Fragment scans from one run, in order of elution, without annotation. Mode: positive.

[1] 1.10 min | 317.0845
317.0846 50.5
315.0984 2.9
315.0685 6.1
297.0609 3.2
273.0974 4.0
233.0270 3.9
195.0644 2.0
148.0324 2.3
147.0299 5.1
129.0195 2.2
123.0437 7.9
106.0360 12.1
105.0331 100.0
101.0225 3.3
77.0394 2.5

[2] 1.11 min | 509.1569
375.0997 3.6
345.1510 5.0
317.0816 3.7
311.1220 4.0
299.0897 26.1
289.0917 11.6
289.0634 3.6
287.0762 4.8
282.0826 12.2
281.0774 100.0
269.0755 5.5
265.0959 4.4
252.0737 10.2
251.0684 60.8
249.0571 3.5
245.1124 4.3
243.0510 6.7
242.1034 12.1
207.0653 8.7
205.0992 9.6
201.0088 4.3
177.0555 14.1
167.0639 4.1
163.0586 3.3
145.0558 4.7
143.0314 3.7
127.0374 3.7
105.0329 4.5

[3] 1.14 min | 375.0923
375.0915 20.6
373.1823 2.2
373.1134 17.9
329.1226 2.4
289.0523 9.0
231.0533 3.8
195.1241 2.6
193.0486 2.5
169.0502 2.7
163.0396 7.5
151.0396 2.7
147.0458 5.9
145.0486 4.8
128.0423 7.3
127.0389 100.0
116.0698 6.1

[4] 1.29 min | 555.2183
328.1705 2.5
327.1614 7.4
298.0981 4.1
291.0972 2.8
290.0922 8.7
289.0901 64.7
288.0772 4.0
287.0735 21.7
271.0810 2.5
243.0488 6.3
207.0634 2.5
206.1009 9.4
205.0977 100.0
189.0744 8.3
188.0706 97.9
177.0540 6.0
170.0578 3.6
162.0532 3.2
159.0902 6.1
147.0629 5.0
146.0594 23.5
144.0797 7.1
142.0633 3.5
136.0612 4.6
127.0384 3.0
118.0655 5.9
105.0325 2.4
85.0278 3.0

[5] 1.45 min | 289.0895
289.0899 100.0
285.0083 8.4
272.1282 20.8
271.0767 7.0
270.1014 5.8
267.0056 10.6
252.0959 5.6
243.0522 5.6
241.1333 5.0
230.1182 23.6
230.0856 12.8
229.0858 49.0
210.0202 5.1
202.0861 14.9
186.0948 5.0
183.0939 8.0
178.0503 5.0
177.1030 10.2
172.1084 4.9
172.0768 8.3
166.0814 4.8
159.0642 8.0
157.0746 5.0
129.0927 8.8
126.9275 6.6
119.0844 5.8
98.9770 8.2
85.0283 7.3

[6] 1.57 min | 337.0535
337.0544 100.0
335.1302 3.2
322.1244 2.2
321.1499 1.8
318.1358 1.8
317.1214 2.6
308.0515 2.1
290.0916 2.0
263.1647 1.8
249.1267 1.8
244.0442 2.0
237.0696 2.0
231.0431 1.9
215.0461 1.9
196.1254 1.8
188.0654 2.3
187.0275 1.8
177.0748 3.9
177.0558 2.9
176.0700 41.5
149.0577 2.3
147.0450 3.5
134.0935 1.9
129.0932 2.1
128.0458 2.6
127.0388 6.1
85.0298 2.3
81.0313 2.2

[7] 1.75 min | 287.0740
287.0740 100.0
275.0816 3.8
270.1304 3.8
270.0554 2.3
269.1540 3.0
267.0909 2.3
240.1017 5.2
237.0585 3.1
229.0894 2.9
223.0808 4.8
221.1219 2.6
219.0264 2.3
211.0571 2.6
186.1065 2.6
183.0773 2.3
176.0919 2.4
174.0889 4.7
162.9903 2.8
157.1358 3.6
148.0780 2.8
145.0530 2.8
140.9755 2.7
140.0635 2.3
127.0767 2.2
118.0639 2.9
112.0753 3.6
98.9766 4.2
95.0887 3.9

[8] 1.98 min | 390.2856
390.2861 16.8
373.2781 20.7
372.2760 100.0
370.2619 7.0
355.2652 2.6
354.2657 7.7
328.2460 2.7
310.2380 2.7
248.0916 4.0
228.1654 2.5
227.1634 13.8
226.1525 6.4
225.1490 4.1
209.1537 5.2
208.0665 3.6
207.0658 3.7
191.1423 3.8
190.1292 2.4
182.0819 3.2
175.1458 2.3
164.0686 3.3
149.0972 5.3
127.0398 5.7
125.0971 2.8
109.1002 3.1
97.0278 2.7
88.0755 45.3
85.0285 4.9

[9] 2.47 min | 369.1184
369.1141 15.8
351.1040 17.7
311.1166 4.9
306.1586 4.6
288.0986 4.2
227.0666 5.0
209.0789 7.4
208.0728 18.2
207.0650 100.0
201.1212 11.3
189.1255 4.4
185.1161 5.2
179.0731 4.7
177.0511 4.0
176.0444 5.6
175.0407 42.9
173.1266 15.0
160.0392 6.2
147.0804 6.2
147.0441 12.5
133.1041 4.5
128.0489 4.4
127.0389 5.6
120.0799 8.7
119.0497 7.1
109.0250 5.7
91.0529 5.3
86.0966 10.0

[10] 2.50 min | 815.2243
812.4313 9.1
811.4316 22.0
653.1691 6.7
485.2268 3.3
484.2149 5.9
369.1182 2.2
349.0825 4.7
348.2735 2.5
348.0797 16.2
347.0763 100.0
333.0551 3.6
332.0550 13.2
307.1080 2.2
301.0331 2.4
289.0924 3.7
271.0840 2.5
245.1001 2.0
237.1331 2.0
207.0676 6.4
163.0586 2.5
145.0483 7.0
127.0386 7.4
103.0389 3.1
85.0283 2.3

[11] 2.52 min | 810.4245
810.4243 100.0
808.3539 3.4
807.3195 3.7
807.1989 3.1
793.4034 4.6
782.4147 3.5
765.4016 2.6
694.3669 3.5
552.2653 3.2
485.2192 5.0
484.2150 11.5
441.1862 5.2
348.2800 5.2
348.0817 3.5
347.0763 41.6
332.0512 7.8
330.1556 4.1
329.1487 5.3
309.1935 3.5
306.1894 2.6
255.1554 2.7
237.1339 3.1
207.0678 4.7
195.1108 2.7
177.0530 4.6
141.0970 2.5
127.0395 5.1
85.0299 4.1

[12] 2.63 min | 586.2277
586.2275 92.6
583.3300 2.5
382.1747 3.8
381.1750 20.1
380.1702 100.0
336.1422 3.5
327.1592 3.1
299.2616 2.7
260.1255 2.1
228.0996 6.6
219.1222 5.8
218.1178 45.5
208.0699 6.2
207.0650 34.4
200.1062 11.7
176.0443 2.8
175.0390 24.3
174.0909 9.0
159.0689 3.2
147.0436 8.3
119.0481 5.9

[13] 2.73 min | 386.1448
327.1462 2.4
283.1072 2.8
282.0989 32.0
264.0825 8.3
231.0738 3.4
225.0833 2.3
207.0651 11.5
203.1006 2.2
203.0344 2.1
185.1257 2.6
175.0430 2.7
147.1204 2.3
139.0577 2.8
138.0534 21.1
127.0389 2.6
121.0462 8.0
120.0444 100.0
97.0285 3.1
92.0501 2.3

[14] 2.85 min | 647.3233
647.3253 100.0
645.3134 28.0
644.2838 3.1
605.3527 6.4
604.3345 6.4
603.3311 22.3
601.3231 9.9
561.3190 6.7
559.3021 6.4
459.1848 9.5
415.1955 8.1
409.1136 3.9
400.2687 5.2
399.2717 12.5
383.2730 3.8
382.2580 5.0
381.2638 18.2
380.2483 3.3
379.2497 10.7
347.0761 4.5
332.0525 3.4
289.0529 19.4
245.0632 9.3
211.1315 3.4
207.0647 12.0
177.0533 4.6
175.0372 5.3
133.1017 3.2

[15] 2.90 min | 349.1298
349.1292 100.0
347.0744 6.6
340.1313 2.7
340.0978 2.5
335.1536 2.6
333.0597 3.2
298.9988 3.0
287.1244 4.3
251.0051 2.6
246.1177 10.3
245.1135 45.1
219.1124 5.3
207.0652 5.6
192.1089 2.8
190.0938 2.9
182.0808 6.5
175.0382 3.2
165.0716 3.2
164.0722 5.4
164.0459 2.6
149.0706 2.8
148.0474 2.4
142.0762 3.3
137.0593 4.7
133.0262 2.4
126.9998 7.9
122.0571 2.9
121.0986 3.4

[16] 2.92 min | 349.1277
349.1297 100.0
347.0758 8.4
339.1440 2.9
332.0935 3.1
330.2615 2.6
314.1616 3.1
307.0951 2.8
287.0887 2.9
247.1032 3.2
246.1198 7.4
245.1169 43.0
238.0089 2.5
231.0872 2.5
219.1202 3.2
207.0674 12.7
182.0850 8.2
175.0375 3.4
172.1107 2.8
164.0730 6.8
149.0779 3.2
149.0627 2.4
147.0435 6.8
136.0784 4.8
128.0735 4.6
127.0014 8.1
121.1020 3.4
117.8573 2.6
93.0700 2.6

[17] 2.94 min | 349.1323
347.0739 70.2
332.2763 14.1
332.0473 20.7
318.0849 14.4
305.1226 13.2
301.0365 13.8
293.1046 13.2
289.0340 25.2
278.2454 14.7
265.8874 14.1
261.0431 24.6
245.1194 23.4
245.0658 17.7
219.0313 17.7
210.1519 13.5
210.0822 19.2
207.0630 38.4
205.0515 14.1
183.0737 15.0
182.0855 100.0
177.0553 18.0
175.0375 19.2
164.0693 42.6
163.1113 13.5
151.0371 17.1
136.0763 26.7
121.1001 17.4
109.1019 19.2

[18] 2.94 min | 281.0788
281.0768 100.0
260.0588 10.7
258.1375 16.3
245.1278 14.3
239.0896 19.8
239.0509 12.7
238.1287 11.9
236.1147 10.3
228.0629 13.9
220.0081 10.7
215.0990 13.1
210.0860 27.0
204.1307 14.3
197.0547 22.2
195.1110 22.6
191.1049 10.3
190.0690 16.3
177.1169 11.5
163.1502 19.0
162.0552 14.7
152.0136 22.6
150.0167 14.7
148.0822 14.7
135.1149 14.3
120.0457 19.4
105.0692 11.5
96.0904 10.3
95.0845 23.8

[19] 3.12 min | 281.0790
281.0751 100.0
279.1523 14.6
269.1442 10.4
265.2559 12.0
264.1494 12.9
241.1559 13.6
239.0943 10.7
235.1401 13.9
234.1229 19.4
232.9629 19.4
231.0748 10.4
229.0985 12.3
228.0699 11.0
227.0708 10.0
206.0476 11.0
182.1088 12.0
176.0755 12.3
151.0518 11.0
139.1150 13.9
127.0390 10.4
121.0624 9.7
120.0793 24.0
120.0473 10.7
118.0618 11.7
116.9623 11.7
109.0216 11.0
98.9871 13.6
83.0850 10.4

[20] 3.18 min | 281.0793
281.0807 100.0
279.0504 19.3
263.1520 7.5
233.1167 7.5
219.1411 7.2
219.0160 8.9
208.0783 10.4
202.1081 8.6
198.0527 7.2
183.1761 10.9
183.0265 10.7
177.0072 8.9
165.0907 6.9
162.0662 9.5
158.9921 7.5
147.0418 8.9
143.0868 11.8
137.0574 8.9
135.1151 15.3
121.1024 8.9
121.0309 12.7
119.0475 11.5
111.0809 13.5
109.1026 9.5
105.0324 10.9
98.9742 9.2
95.0835 8.1
82.0736 8.9

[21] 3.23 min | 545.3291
545.3295 82.2
543.3122 8.8
543.2430 3.1
463.1235 2.7
365.2655 6.9
302.0724 8.9
301.0709 100.0
287.0499 3.4
286.0468 25.7
258.0518 8.3
207.0657 6.1
177.0555 2.9

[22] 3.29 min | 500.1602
500.1609 54.9
497.1965 6.8
397.1157 10.0
396.1102 49.1
383.1852 4.7
379.1025 4.9
378.1015 18.0
369.1222 6.0
259.0966 17.9
252.0679 14.9
235.1694 15.3
235.0589 4.8
234.0597 32.8
229.0885 6.1
219.1778 7.0
217.1568 6.8
207.0665 26.3
206.0640 100.0
201.1650 4.9
187.1103 4.8
173.0841 9.0
171.1157 5.7
159.1195 5.1
121.1021 9.4
111.0795 21.3
107.0845 4.9
93.0696 13.0
86.0061 13.9

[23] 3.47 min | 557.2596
557.2590 5.5
555.2316 5.0
436.2063 4.6
435.2012 15.2
417.1934 6.3
327.1597 3.8
292.1592 5.1
291.1939 4.2
291.1602 37.8
275.1544 3.9
274.1524 22.9
273.1485 100.0
256.1405 3.7
255.1391 15.9
213.1284 2.7
207.0661 4.5
204.1088 2.7
203.1066 5.4
201.0919 2.9
185.0941 2.8
177.0928 3.7
159.0793 3.0
149.0599 3.9
145.0991 4.3
135.0436 3.3
133.0272 6.2
121.1004 5.1
109.0304 4.0

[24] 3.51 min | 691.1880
208.0687 13.7
207.0660 100.0
179.0707 2.4
176.0408 3.1
175.0385 25.5
147.0434 10.6
119.0489 5.2

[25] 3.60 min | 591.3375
370.1201 3.0
369.1214 17.5
351.1093 6.6
349.1516 2.5
325.2719 3.6
323.2574 8.8
307.2613 10.2
305.2485 4.0
289.2517 6.0
287.2383 3.2
231.0549 5.3
208.0709 6.6
207.0655 100.0
179.0694 3.3
176.0435 2.7
175.0381 32.0
161.1320 3.0
147.0441 8.4
135.1158 3.1
127.0362 3.4
123.1156 2.8
121.1025 3.2
119.0486 7.4
109.0283 3.6
105.0189 3.2
93.0678 2.7
83.0843 2.5
81.0696 3.4

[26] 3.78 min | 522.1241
522.1237 62.5
520.3491 16.2
479.2248 2.6
439.1960 3.4
340.2837 3.9
307.2583 3.0
281.0752 3.6
276.0734 3.8
275.0727 17.9
274.0706 100.0
267.0984 2.6
265.0839 4.0
262.2410 2.9
261.0993 3.7
259.0961 3.2
258.0760 5.9
255.1317 3.1
231.0531 14.0
228.0628 4.1
175.0425 3.8
163.1471 3.4
163.1145 3.5
151.0766 3.9
147.1207 3.4
135.1182 2.6
127.0392 3.0
119.0854 5.5
88.0757 3.5

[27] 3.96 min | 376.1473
376.1473 100.0
367.1495 0.9
365.1108 0.9
362.1503 1.7
360.0813 1.0
345.1261 0.8
340.0933 0.7
335.1096 0.8
323.1047 0.7
321.1073 0.8
307.1259 1.0
289.0968 0.7
281.1078 0.6
280.1010 0.7
248.0704 0.7
240.1028 0.7
215.0328 0.6
214.0533 0.6
188.0314 0.6
181.0725 0.7
170.0592 3.8
165.0936 0.8
137.9972 0.7
131.0670 3.1
130.0639 23.9
120.0832 0.7
93.0720 0.6
91.0553 0.7

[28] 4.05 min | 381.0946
381.0966 100.0
379.1997 0.9
378.1189 1.2
367.0757 1.3
366.0703 14.3
351.0542 0.7
348.0628 0.9
314.1441 1.3
313.1430 6.3
292.1909 0.8
288.1247 0.8
265.1378 1.0
257.0859 1.2
257.0673 0.8
251.1896 0.8
242.0793 0.9
239.0914 0.8
230.1683 1.0
215.0401 1.1
198.0692 0.8
169.0640 0.9
156.0907 0.7
125.0586 0.7
123.0784 1.5
123.0438 0.7
121.0981 0.9
97.1015 0.7
81.0313 0.7

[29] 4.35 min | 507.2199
507.2214 100.0
490.2076 4.5
489.2057 10.6
463.2278 8.0
455.2209 4.7
421.2137 6.3
309.2685 3.9
299.0919 12.0
291.2655 8.9
289.0489 5.4
282.0882 9.7
281.0790 74.7
260.1057 4.5
259.0955 21.8
251.0667 34.4
230.0518 3.9
229.0862 13.9
203.1726 6.0
201.0090 4.0
178.1717 4.2
161.1262 6.0
159.1196 4.5
157.1040 4.3
151.0783 3.8
145.0484 6.9
137.0648 4.0
95.0834 6.0
81.0697 4.6

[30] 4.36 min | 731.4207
729.3730 4.4
729.3157 6.8
728.3977 4.3
728.3383 4.3
534.3474 6.9
533.3484 9.1
447.3142 4.0
411.0998 4.0
387.1327 3.7
371.1229 4.8
370.1258 8.0
369.1190 36.6
352.1122 4.4
351.1070 6.5
327.2961 5.0
208.0721 12.4
207.0660 100.0
177.0518 3.9
176.0424 3.7
175.0376 20.0
152.0705 3.9
147.0436 6.0
137.0971 5.5
133.1004 3.5
133.0600 4.5
131.0465 4.0
121.1014 6.2
85.0296 3.7

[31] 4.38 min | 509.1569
507.3034 4.4
507.2226 12.5
489.2134 4.3
460.0957 4.6
386.1334 4.3
331.1309 5.0
329.2383 4.6
301.0749 10.9
299.0905 28.5
290.1495 4.3
289.0542 7.2
286.0438 4.2
283.0857 6.6
282.0802 18.8
281.1668 4.6
281.0787 100.0
269.0756 6.2
267.0987 8.7
263.2000 5.0
262.7468 5.5
251.0677 57.0
187.1465 4.9
167.1070 4.4
167.0703 6.0
165.0845 5.3
161.0971 5.2
137.1363 4.5
127.0461 4.3

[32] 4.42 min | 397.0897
397.0896 100.0
395.2458 7.6
391.8707 5.4
381.1756 5.4
364.1767 5.4
353.1642 5.6
350.2952 5.7
337.1841 5.9
331.0665 5.4
319.2076 6.1
314.1302 5.1
308.0712 5.3
302.9897 6.0
292.1143 8.9
290.0876 5.9
259.0627 5.3
257.0968 9.7
231.0670 5.6
219.0779 7.3
211.1475 5.3
211.0883 6.3
195.0977 6.1
188.0922 6.0
184.0806 6.0
149.1354 5.1
133.1027 5.9
121.0611 5.4
119.0492 7.0

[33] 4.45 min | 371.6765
371.6770 100.0
362.6714 1.6
360.0826 8.2
350.1662 1.8
349.6620 9.8
342.0699 3.3
340.6587 4.1
336.1690 1.9
335.6728 1.5
331.0832 1.9
328.1497 2.4
327.1612 1.6
326.6607 3.5
317.0689 1.5
314.1546 1.2
314.0767 5.5
311.0584 1.0
305.1397 1.1
299.1368 1.0
299.0547 1.3
287.0557 2.2
286.0833 7.1
285.1441 1.4
281.0385 1.2
271.0615 6.0
215.0707 1.1
213.0532 1.1
207.0655 2.1

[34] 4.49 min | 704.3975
704.4039 100.0
702.3306 25.7
702.1922 26.1
701.3566 36.3
701.1970 22.9
687.3853 45.7
686.3978 51.4
540.1768 25.7
527.3240 22.9
423.2204 22.4
404.1344 24.9
389.1210 24.9
383.1159 24.9
281.0807 45.3
275.0922 25.3
260.1424 29.8
259.1044 24.5
253.1230 24.9
238.1178 27.3
229.0871 38.0
221.1281 28.2
207.0660 44.9
149.0950 35.1
147.0439 28.6
122.0992 24.9
107.0847 35.9
86.0952 26.5
85.0295 22.4

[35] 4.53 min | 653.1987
411.1055 2.6
397.1161 5.4
396.1127 24.0
395.1110 100.0
365.0659 10.6
255.1369 3.9

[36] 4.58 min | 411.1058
411.1068 100.0
402.1095 0.7
401.1129 1.1
398.0962 0.7
397.0832 2.1
396.0788 5.5
384.0670 0.8
382.0582 4.4
381.0608 21.4
381.0100 0.8
380.1560 0.7
372.1642 0.6
356.0926 0.9
353.2370 1.1
346.3665 0.6
334.1556 0.7
311.0951 0.6
309.0392 0.6
286.9657 0.7
273.1984 0.7
222.1426 0.6
205.0451 0.7
203.0722 0.8
196.0320 1.0
190.1093 0.6
141.0945 0.7
115.0751 0.8
111.0838 0.6

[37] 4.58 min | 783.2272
781.4176 13.1
781.3431 5.1
781.2901 5.1
780.3832 17.1
779.3798 11.9
761.3729 4.5
673.3810 4.6
515.3321 4.8
413.1101 10.5
412.1100 33.4
411.1059 100.0
397.0945 6.5
396.0965 9.9
395.1110 96.2
382.0589 6.1
381.0579 25.3
366.0654 4.5
365.0661 5.0
331.0874 4.6
267.1045 5.0
207.0666 4.6
177.0327 4.3
175.0344 4.6
165.0917 4.6
145.0468 5.3
127.0397 6.6
86.0946 4.5
85.0626 6.3

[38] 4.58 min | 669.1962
667.2680 5.5
649.2679 2.3
483.2341 2.2
441.1136 5.8
429.1219 2.8
421.2561 2.4
413.1051 3.4
412.1100 28.4
411.1077 100.0
396.0813 15.6
382.0570 5.2
381.0561 17.1
371.0873 2.1
365.0645 2.2
349.1410 2.6
345.2483 2.0
208.0704 2.2
178.0550 2.2
177.0552 3.8
145.0274 2.8
127.0393 2.6

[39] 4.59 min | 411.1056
411.1071 100.0
409.0811 3.3
396.0938 14.7
393.1852 3.5
382.0551 3.6
381.0620 14.0
375.1021 3.8
361.2060 4.8
347.0132 3.1
309.1667 3.2
291.1751 4.2
290.1675 3.9
278.1223 8.8
274.0946 5.1
269.0923 3.2
263.0334 3.1
229.0926 4.9
221.1350 3.2
207.0994 3.1
195.1057 3.8
193.1220 4.1
183.1233 4.1
157.0912 3.1
145.0358 3.4
129.0679 4.3
127.0349 3.2
99.0432 3.5
95.0502 3.4

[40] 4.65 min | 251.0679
251.0665 100.0
239.0952 6.0
237.0908 8.9
235.1461 5.2
234.1222 9.6
232.1303 8.3
219.0960 24.0
217.1602 4.9
195.0623 8.1
193.0784 9.1
191.1410 7.6
175.1512 8.1
173.0536 9.1
145.1052 5.5
136.9207 4.7
134.9967 8.1
117.0708 3.9
81.0697 7.6

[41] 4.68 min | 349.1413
349.1412 100.0
347.1190 6.6
332.0566 10.5
297.1930 3.7
289.0607 4.6
284.6883 5.2
276.0146 4.0
213.0712 3.8
211.0764 5.1
199.1083 3.7
197.0440 6.1
195.1225 7.3
194.1194 72.4
189.0690 4.4
177.0880 6.3
175.1472 4.3
173.0297 4.2
172.0785 4.8
161.0246 3.6
128.1040 9.9
124.0805 3.9
123.0520 4.5
121.0840 11.2
120.0817 47.3
113.0635 4.6
110.1002 4.4
93.0739 3.8
86.0961 5.2

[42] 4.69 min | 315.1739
315.1712 100.0
307.1374 21.0
300.0651 39.8
299.0536 16.7
298.1404 26.4
283.0547 25.2
282.0502 41.9
281.0590 14.9
271.0635 17.3
255.0591 19.2
254.0582 53.8
229.0490 18.8
212.1516 14.9
203.0666 14.3
201.0605 15.2
180.0467 27.4
179.0473 39.5
177.0315 15.2
169.1058 50.4
146.0990 17.6
137.1336 49.3
135.1152 16.1
123.0734 15.2
116.0141 32.2
107.0844 15.8
101.0422 28.3
95.0868 46.2
81.0710 41.1

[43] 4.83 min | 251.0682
246.9872 68.2
235.1309 72.7
233.1188 54.5
222.1409 84.0
209.0307 100.0
207.1147 45.4
204.0170 72.7
201.0500 68.2
201.0162 88.6
196.0910 88.6
193.0724 52.3
189.0184 34.1
175.0135 54.5
155.0857 81.8
139.0772 56.8
108.0783 75.0
105.0670 68.2

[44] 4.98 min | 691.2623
691.2642 100.0
689.3227 14.2
664.2273 11.3
663.2294 15.8
645.2249 33.8
627.2062 22.0
617.2252 10.9
602.2260 14.2
601.2206 10.6
599.2169 19.1
556.2036 10.9
555.1845 13.0
542.1808 13.6
531.1809 12.8
527.2166 13.3
527.1926 11.7
526.1814 11.3
525.1851 23.8
523.1795 11.9
515.2067 17.4
512.1797 19.6
498.1697 14.1
497.1988 13.8
495.1588 12.6
471.1721 13.2
374.1365 12.3
373.1332 13.2
367.0794 46.5

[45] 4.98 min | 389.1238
389.1247 100.0
374.1013 11.4
373.0889 7.4
360.1156 4.6
360.0768 17.3
359.0747 50.8
356.1318 2.8
350.6984 2.7
349.1469 13.6
345.0539 4.8
332.0768 2.6
331.0786 5.9
329.0648 2.7
329.0278 4.5
315.0529 4.8
301.0299 3.4
284.1492 2.8
270.0457 4.4
259.0649 3.3
257.0611 2.8
253.0741 11.5
242.0609 2.7
219.0970 2.7
165.0545 5.9
164.0546 3.4
159.1136 6.0
151.0779 3.4
145.0616 2.5

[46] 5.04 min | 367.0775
367.0820 100.0
365.2312 12.2
365.1978 10.7
365.1467 12.2
365.1031 19.8
360.6818 13.2
357.1577 14.1
352.0556 11.3
346.1279 11.3
346.0776 11.9
324.0745 11.0
319.0891 17.2
266.9962 11.0
252.1590 11.0
252.1176 12.9
242.0923 16.6
237.0612 10.3
231.1772 11.0
229.0824 26.3
229.0442 13.2
207.0953 10.0
187.1123 11.3
181.0820 15.7
177.0116 11.0
157.1018 10.3
147.0484 10.3
85.0314 11.6
81.0696 13.5

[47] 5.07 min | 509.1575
494.2184 4.7
468.2028 4.9
396.6881 5.5
373.1731 4.7
340.1641 5.1
339.0183 4.6
329.0881 5.1
327.6941 5.7
306.0495 6.7
300.0750 6.6
299.0913 10.2
283.0931 9.1
282.0803 11.0
281.0790 100.0
280.1348 11.2
269.0803 22.4
264.9745 4.7
252.0719 14.3
251.0688 77.0
209.0941 5.1
209.0758 5.8
200.0466 5.8
185.1145 9.7
174.1285 5.8
159.0269 5.0
133.1029 7.0
123.0439 5.5
84.0484 5.9

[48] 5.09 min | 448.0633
448.0624 16.4
283.0765 2.3
282.0804 6.5
281.0786 35.1
196.0048 10.1
195.0127 10.2
194.0089 100.0
165.9763 11.0
136.0212 4.3

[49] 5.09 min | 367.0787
367.0842 100.0
365.1362 16.6
360.1611 12.5
353.0855 9.6
349.1673 9.3
346.9942 9.3
303.0112 12.1
301.0862 12.1
299.1047 11.2
285.1355 11.2
282.0138 11.8
281.0868 8.9
272.1609 11.2
272.0019 10.9
266.1039 10.5
263.0139 11.8
251.0140 10.2
244.0641 10.2
219.0289 11.5
205.0609 13.1
204.1115 9.9
204.0703 9.6
201.1289 10.5
183.0748 9.3
149.0577 11.5
126.0091 14.7
121.0990 10.5
119.0477 16.6

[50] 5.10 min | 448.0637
448.0655 17.9
282.0826 5.1
281.0779 35.4
196.0040 5.1
195.0107 11.7
194.0094 100.0
165.9775 8.9
136.0207 2.9

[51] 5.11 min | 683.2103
680.3189 2.3
659.7435 2.1
639.3184 3.1
608.2560 2.1
570.2429 2.3
491.2186 2.1
428.1410 2.3
427.1265 10.3
426.1223 17.2
426.0766 2.2
425.1219 100.0
412.1125 3.0
411.1013 3.4
410.1028 8.9
398.1845 2.3
396.0721 3.6
395.0747 8.6
391.1570 2.2
367.0792 2.5
353.0537 2.7
337.0624 2.3
295.0755 3.8
286.1266 2.1

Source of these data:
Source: Citrus sinensis
Mass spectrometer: maXis 4G
Preparation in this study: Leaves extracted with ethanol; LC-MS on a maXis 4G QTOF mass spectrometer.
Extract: ethanol
Material: leaf
Method: maXis 4G LC-MS
Title: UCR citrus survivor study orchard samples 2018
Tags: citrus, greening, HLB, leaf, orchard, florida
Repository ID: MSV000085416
